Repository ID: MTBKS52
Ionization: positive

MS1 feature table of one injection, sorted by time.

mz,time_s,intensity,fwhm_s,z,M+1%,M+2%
246.145,127,3.2e1,5,-,-,-
201.125,127,1.6e1,5,-,-,-
422.111,129,3.4e1,3,-,-,-
203.140,129,3.7e1,3,-,-,-
375.187,129,2.1e1,4,-,-,-
123.043,130,1.7e1,5,-,-,-
261.146,130,8.2e1,3,-,-,-
155.001,132,3.0e1,9,-,-,-
203.080,132,2.8e1,3,-,-,-
208.059,132,2.0e1,4,-,-,-
130.967,133,3.9e1,11,-,-,-
150.057,133,2.1e1,3,-,-,-
269.114,134,4.8e1,4,-,-,-
306.039,135,5.5e1,3,-,-,-
203.140,135,8.4e1,3,-,-,-
351.103,136,4.7e1,3,-,-,-
296.131,136,3.9e1,4,-,-,-
151.098,136,1.8e1,4,-,-,-
143.959,136,1.7e1,6,-,-,-
130.969,136,4.1e1,5,-,-,-
253.125,137,2.3e1,3,-,-,-
356.017,138,3.5e1,5,-,-,-
140.049,138,1.6e1,3,-,-,-
388.215,140,4.4e1,3,-,-,-
286.141,140,2.4e1,7,-,-,-
111.021,141,2.3e1,25,-,-,-
374.109,142,4.7e1,2,-,-,-
162.024,142,1.8e1,7,-,-,-
217.153,143,7.5e1,3,-,-,-
318.174,144,3.9e1,4,-,-,-
215.141,144,3.0e1,5,-,-,-
305.123,145,4.6e1,5,-,-,-
121.089,145,1.9e1,3,-,-,-
114.971,145,1.7e1,7,-,-,-
169.049,146,4.7e1,3,-,-,-
187.060,147,3.7e1,5,-,-,-
102.092,147,2.4e1,5,-,-,-
154.998,149,2.6e1,5,-,-,-
338.102,149,4.6e1,3,-,-,-
452.168,149,4.6e1,4,-,-,-
116.072,149,3.0e1,5,-,-,-
215.138,149,2.5e1,6,-,-,-
116.067,150,4.4e1,4,-,-,-
219.968,151,5.9e1,3,-,-,-
247.965,151,5.1e1,3,-,-,-
131.050,153,5.1e1,3,-,-,-
149.059,153,4.7e1,2,-,-,-
338.103,153,5.7e1,4,-,-,-
331.197,153,3.2e1,3,-,-,-
188.037,154,5.1e1,2,-,-,-
195.117,154,2.1e1,4,-,-,-
137.062,155,6.9e1,3,-,-,-
154.998,155,2.0e1,5,-,-,-
182.979,155,1.7e1,4,-,-,-
158.962,155,8.2e1,37,-,-,-
288.195,155,1.9e1,4,-,-,-
311.123,156,5.6e1,2,1,16,-
128.952,156,4.7e1,41,-,-,-
452.169,156,2.8e1,4,-,-,-
745.377,156,3.1e1,5,-,-,-
368.099,157,7.9e1,3,-,-,-
295.130,157,3.2e1,2,-,-,-
332.182,157,2.5e1,3,-,-,-
422.156,158,6.2e1,3,-,-,-
186.953,158,2.3e1,4,-,-,-
182.973,158,1.5e1,3,-,-,-
130.967,158,5.2e1,31,-,-,-
155.029,158,3.9e1,5,-,-,-
169.050,158,2.3e1,3,-,-,-
249.128,159,5.3e1,2,-,-,-
157.131,159,2.8e1,3,-,-,-
195.124,159,2.3e1,4,-,-,-
115.962,159,1.6e1,3,-,-,-
433.190,160,4.4e1,2,-,-,-
282.158,161,2.6e1,3,-,-,-
319.040,162,2.1e1,2,-,-,-
221.119,163,5.2e1,4,-,-,-
173.128,163,3.3e1,3,-,-,-
201.124,163,2.7e1,4,-,-,-
331.198,164,1.7e1,7,-,-,-
132.103,164,1.6e1,4,-,-,-
279.136,165,4.9e1,4,-,-,-
158.961,166,7.4e1,5,-,-,-
158.081,166,1.8e1,5,-,-,-
330.999,166,7.2e1,4,-,-,-
259.045,166,7.0e1,2,-,-,-
159.028,166,6.4e1,4,-,-,-
526.024,166,3.5e1,3,-,-,-
275.007,166,2.1e1,3,-,-,-
260.162,167,5.4e1,3,-,-,-
243.138,167,3.9e1,3,-,-,-
516.228,167,2.4e1,5,-,-,-
143.118,167,2.3e1,2,-,-,-
309.090,167,1.7e1,5,-,-,-
155.002,168,2.7e1,4,-,-,-
130.969,169,4.5e1,4,-,-,-
186.958,170,2.8e1,8,-,-,-
346.197,170,2.3e1,5,-,-,-
114.970,170,1.6e1,5,-,-,-
526.021,170,5.5e1,4,-,-,-
231.970,171,4.4e1,3,-,-,-
132.101,172,4.2e1,3,-,-,-
189.123,172,6.7e1,2,-,-,-
143.115,173,2.0e1,5,-,-,-
128.949,174,4.2e1,5,-,-,-
155.003,174,2.4e1,3,-,-,-
520.269,174,1.6e1,3,-,-,-
145.928,175,2.0e1,4,-,-,-
114.970,175,1.7e1,3,-,-,-
350.064,175,4.6e1,4,-,-,-
135.102,176,4.5e1,3,-,-,-
335.110,176,5.3e1,3,-,-,-
332.214,177,2.7e1,3,-,-,-
115.968,178,1.6e1,4,-,-,-
201.007,178,1.6e1,7,-,-,-
102.089,178,2.4e1,9,-,-,-
128.952,179,5.0e1,10,-,-,-
186.954,180,3.0e1,4,-,-,-
320.177,180,3.2e1,3,-,-,-
239.152,181,2.4e1,2,-,-,-
298.099,182,8.3e1,4,-,-,-
302.212,183,3.2e1,3,-,-,-
115.964,184,1.7e1,5,-,-,-
197.998,184,4.9e1,2,-,-,-
111.982,186,1.8e1,3,-,-,-
102.093,187,2.8e1,30,-,-,-
302.204,187,2.0e1,2,-,-,-
348.174,187,1.9e1,3,-,-,-
127.040,187,1.8e1,3,-,-,-
265.158,187,5.1e1,4,-,-,-
280.129,187,2.6e1,4,-,-,-
318.162,187,1.5e1,4,-,-,-
111.018,188,3.1e1,22,-,-,-
112.017,188,1.5e1,5,-,-,-
154.999,191,3.5e1,26,-,-,-
115.966,191,1.7e1,9,-,-,-
303.139,192,1.8e1,3,-,-,-
249.080,193,6.6e1,4,-,-,-
406.136,193,6.0e1,3,-,-,-
113.062,193,3.2e1,2,-,-,-
442.021,193,2.2e1,3,-,-,-
743.198,194,2.0e1,6,-,-,-
201.009,196,1.6e1,5,-,-,-
158.006,197,1.5e1,7,-,-,-
128.953,197,5.4e1,19,-,-,-
186.956,198,3.8e1,6,-,-,-
277.122,198,3.8e1,3,-,-,-
171.064,199,4.1e1,3,-,-,-
169.044,199,2.1e1,4,-,-,-
513.062,199,3.6e1,3,-,-,-
111.985,199,2.2e1,4,-,-,-
169.052,199,1.8e1,4,-,-,-
115.967,200,1.7e1,5,-,-,-
261.143,200,5.1e1,3,-,-,-
265.156,200,3.5e1,2,-,-,-
389.228,200,1.6e1,4,-,-,-
227.169,201,2.7e1,4,-,-,-
916.228,202,6.8e1,3,1,49,-
182.973,202,2.1e1,3,-,-,-
130.967,202,5.5e1,28,-,-,-
114.091,202,2.9e1,3,-,-,-
201.008,203,1.8e1,2,-,-,-
115.963,203,1.8e1,8,-,-,-
551.920,204,6.4e1,3,3,100,-
259.111,204,2.7e1,4,-,-,-
102.089,205,1.8e1,5,-,-,-
111.020,207,3.2e1,17,-,-,-
112.967,207,1.9e1,5,-,-,-
114.970,207,1.5e1,12,-,-,-
262.117,209,2.7e1,3,-,-,-
473.278,210,1.9e1,2,-,-,-
339.113,211,1.5e1,3,-,-,-
376.165,213,2.0e1,4,-,-,-
117.092,213,5.9e1,3,-,-,-
127.073,213,4.4e1,3,-,-,-
743.199,213,4.4e1,3,-,-,-
412.041,213,1.8e1,2,-,-,-
227.090,215,1.7e1,4,-,-,-
295.128,215,2.9e1,3,-,-,-
147.046,215,1.8e1,3,-,-,-
609.102,216,3.6e1,3,-,-,-
1215.204,216,7.1e1,2,-,-,-
1163.310,216,6.2e1,3,-,-,-
603.131,216,3.5e1,4,-,-,-
338.549,216,3.3e1,3,-,-,-
1795.362,216,2.3e1,2,-,-,-
339.548,216,1.6e1,4,-,-,-
636.071,216,1.5e1,4,-,-,-
579.131,217,7.4e1,3,-,-,-
680.076,217,5.3e1,4,-,-,-
635.076,217,4.2e1,4,-,-,-
693.074,218,6.3e1,4,1,40,-
110.017,218,1.7e1,17,-,-,-
115.963,218,1.7e1,4,-,-,-
177.054,219,6.1e1,5,-,-,-
295.170,219,4.8e1,2,-,-,-
757.199,219,2.1e1,3,-,-,-
727.202,220,5.0e1,4,1,26,-
102.092,220,3.2e1,19,-,-,-
444.214,220,7.2e1,3,-,-,-
